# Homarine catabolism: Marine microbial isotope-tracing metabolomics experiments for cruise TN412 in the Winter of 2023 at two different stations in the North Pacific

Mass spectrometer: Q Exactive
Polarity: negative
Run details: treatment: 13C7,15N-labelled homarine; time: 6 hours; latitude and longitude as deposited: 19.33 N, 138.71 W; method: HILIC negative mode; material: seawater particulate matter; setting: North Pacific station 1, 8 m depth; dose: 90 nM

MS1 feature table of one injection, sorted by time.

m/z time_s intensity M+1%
86.024 902 4.6e5 -
249.977 902 2.8e5 -
198.918 903 3.9e5 -
87.044 903 3.7e5 -
61.017 904 3.7e5 -
174.937 904 3.3e5 -
95.951 905 4.9e5 -
81.952 905 3.8e5 -
217.897 905 3.4e5 -
226.919 905 3.4e5 -
138.937 905 5.1e5 -
100.959 905 4.9e5 -
97.030 907 4.0e5 -
124.036 907 3.6e5 -
74.024 907 6.0e5 -
98.024 907 3.5e5 -
61.001 909 5.9e5 -
115.075 911 3.1e5 -
101.060 911 3.0e5 -
96.889 912 2.7e5 -
213.073 912 2.6e5 -
189.078 915 3.8e5 -
75.008 915 2.9e5 -
218.893 916 5.2e5 -
97.009 916 4.7e5 -
186.078 916 4.7e5 -
121.040 916 4.5e5 -
152.001 916 3.6e5 -
146.035 916 2.8e5 -
174.066 916 1.8e5 -
175.062 917 4.8e5 -
198.078 917 3.0e5 -
160.051 917 3.0e5 -
187.062 917 2.8e5 -
173.046 917 2.7e5 -
184.062 917 1.7e5 -
111.055 918 6.5e5 -
162.066 918 6.2e5 -
116.024 918 5.1e5 -
138.066 918 4.8e5 -
149.046 918 4.6e5 -
144.056 918 4.5e5 -
119.024 918 4.5e5 -
96.056 918 4.4e5 -
133.040 918 4.0e5 -
125.035 918 4.0e5 -
69.008 918 3.9e5 -
98.024 918 3.8e5 -
161.046 918 3.8e5 -
172.062 918 3.4e5 -
67.029 918 3.4e5 -
94.029 918 3.2e5 -
111.019 918 3.1e5 -
76.003 918 2.9e5 -
202.073 918 2.8e5 -
120.019 918 2.6e5 -
134.071 918 2.5e5 -
135.055 918 2.5e5 -
190.073 918 2.5e5 -
164.046 918 2.3e5 -
165.077 918 1.9e5 -
532.769 918 2.9e5 -
103.998 919 3.2e5 -
107.037 919 1.6e5 -
80.964 920 6.5e5 -
138.937 920 4.5e5 -
159.067 921 6.7e5 -
108.056 921 2.7e5 -
152.917 921 2.6e5 -
152.046 921 2.4e5 -
84.019 921 2.1e5 -
534.766 921 1.3e5 -
61.001 923 4.3e5 -
164.082 923 1.3e5 -
138.030 923 1.3e5 -
249.977 925 2.8e5 -
98.035 925 1.4e5 -
61.017 926 3.6e5 -
118.941 926 3.4e5 -
216.089 926 2.3e5 -
161.082 926 1.9e5 -
108.039 926 1.7e5 -
139.050 926 1.4e5 -
188.057 926 1.4e5 -
84.027 926 1.1e5 -
61.017 927 2.0e5 -
61.036 927 9.2e4 -
158.072 927 8.9e4 -
61.027 927 8.2e4 -
61.998 928 1.5e5 -
434.801 929 1.5e5 -
241.085 931 5.8e4 -
325.849 932 1.7e5 48
326.848 932 9.1e4 -
277.865 932 6.6e4 -
229.084 932 6.4e4 -
188.094 932 6.3e4 -
336.834 933 1.3e5 -
276.866 933 8.6e4 -
256.877 934 1.2e5 -
